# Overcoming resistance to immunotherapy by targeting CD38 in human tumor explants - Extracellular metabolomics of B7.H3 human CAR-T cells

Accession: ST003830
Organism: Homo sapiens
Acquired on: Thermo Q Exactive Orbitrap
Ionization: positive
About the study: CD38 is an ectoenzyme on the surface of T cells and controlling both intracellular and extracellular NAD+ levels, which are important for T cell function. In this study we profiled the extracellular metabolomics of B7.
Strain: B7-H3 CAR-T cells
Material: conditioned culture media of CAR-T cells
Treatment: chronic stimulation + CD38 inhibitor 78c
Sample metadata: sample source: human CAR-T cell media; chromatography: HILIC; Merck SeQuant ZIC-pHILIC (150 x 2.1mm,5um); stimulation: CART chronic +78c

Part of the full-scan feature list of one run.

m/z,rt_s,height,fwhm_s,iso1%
127.087,499,9.5e5,8,-
951.378,499,6.8e5,14,-
154.044,499,6.4e5,14,-
950.488,499,6.1e5,10,-
164.067,499,4.8e5,43,-
331.099,499,3.4e5,8,-
122.071,499,3.3e5,8,-
190.107,501,1.9e6,70,-
152.047,501,6.9e5,74,-
290.123,501,5.5e5,43,-
158.056,501,4.7e5,13,-
377.141,501,4.3e5,12,-
337.160,501,4.0e5,15,-
504.150,501,3.3e5,7,-
951.156,502,1.1e6,8,-
123.040,502,9.3e5,50,-
158.154,502,7.1e5,59,-
408.060,502,6.1e5,13,-
296.097,502,5.6e5,20,-
255.134,502,5.3e5,15,-
226.082,502,5.2e5,36,-
188.103,502,4.5e5,18,-
245.077,502,4.1e5,30,-
334.140,502,3.7e5,13,-
212.085,502,3.4e5,21,-
309.042,503,3.1e6,12,-
291.640,503,2.7e6,51,28
172.133,503,2.2e6,68,-
395.133,503,2.1e6,9,15
440.157,503,1.5e6,12,20
308.045,503,7.4e5,13,-
387.019,503,7.1e5,9,-
251.039,503,7.1e5,10,-
391.182,503,6.7e5,12,-
300.645,503,6.6e5,35,-
394.136,503,6.2e5,9,-
499.107,503,6.2e5,9,-
286.064,503,5.8e5,10,-
210.087,503,3.9e5,14,-
178.123,503,3.8e5,63,-
285.072,503,3.6e5,22,-
376.085,503,3.5e5,21,-
411.107,503,3.4e5,7,-
493.156,503,3.2e5,7,-
304.086,504,3.3e6,13,-
287.060,504,2.7e6,12,-
279.119,504,1.1e6,13,-
303.090,504,8.1e5,10,-
494.152,504,6.1e5,9,-
202.180,504,5.3e5,62,-
382.064,504,4.4e5,12,-
354.103,504,4.3e5,59,-
390.178,504,4.2e5,10,-
233.028,504,3.9e5,9,-
325.016,504,3.7e5,10,-
384.167,504,3.3e5,10,-
225.048,505,1.1e6,9,-
373.151,505,9.9e5,9,-
169.061,505,5.5e5,20,-
200.103,505,3.9e5,15,-
163.072,505,3.5e5,12,-
185.056,506,3.0e6,13,9
167.045,506,1.1e6,10,-
218.077,506,5.0e5,8,-
196.061,506,4.6e5,14,-
199.083,506,3.7e5,8,-
414.103,506,3.3e5,18,-
137.035,508,9.2e5,10,-
247.058,508,6.0e5,10,-
227.066,508,4.6e5,10,-
177.088,508,3.5e5,16,-
190.119,508,3.3e5,12,-
256.093,509,3.1e6,13,9
276.144,509,1.9e6,12,14
258.110,509,1.5e6,13,-
130.098,509,6.8e5,16,-
213.087,509,6.1e5,37,-
402.079,509,5.1e5,10,-
385.136,509,3.8e5,9,-
252.108,509,3.7e5,10,-
222.097,510,1.4e6,11,-
333.093,510,7.2e5,11,-
327.109,510,6.3e5,9,-
175.085,510,4.5e5,10,-
211.019,510,4.0e5,8,-
257.124,510,3.7e5,14,-
348.095,510,3.5e5,7,-
260.070,512,2.8e6,11,13
229.082,512,2.3e6,11,-
129.066,512,2.0e6,11,-
160.061,512,1.6e6,10,-
147.077,512,1.5e6,15,-
127.050,512,1.4e6,11,-
349.091,512,1.2e6,7,-
298.094,512,1.2e6,8,-
88.076,512,1.2e6,70,-
287.135,512,1.1e6,13,-
199.071,512,9.9e5,11,-
336.068,512,7.9e5,10,-
207.098,512,6.4e5,16,-
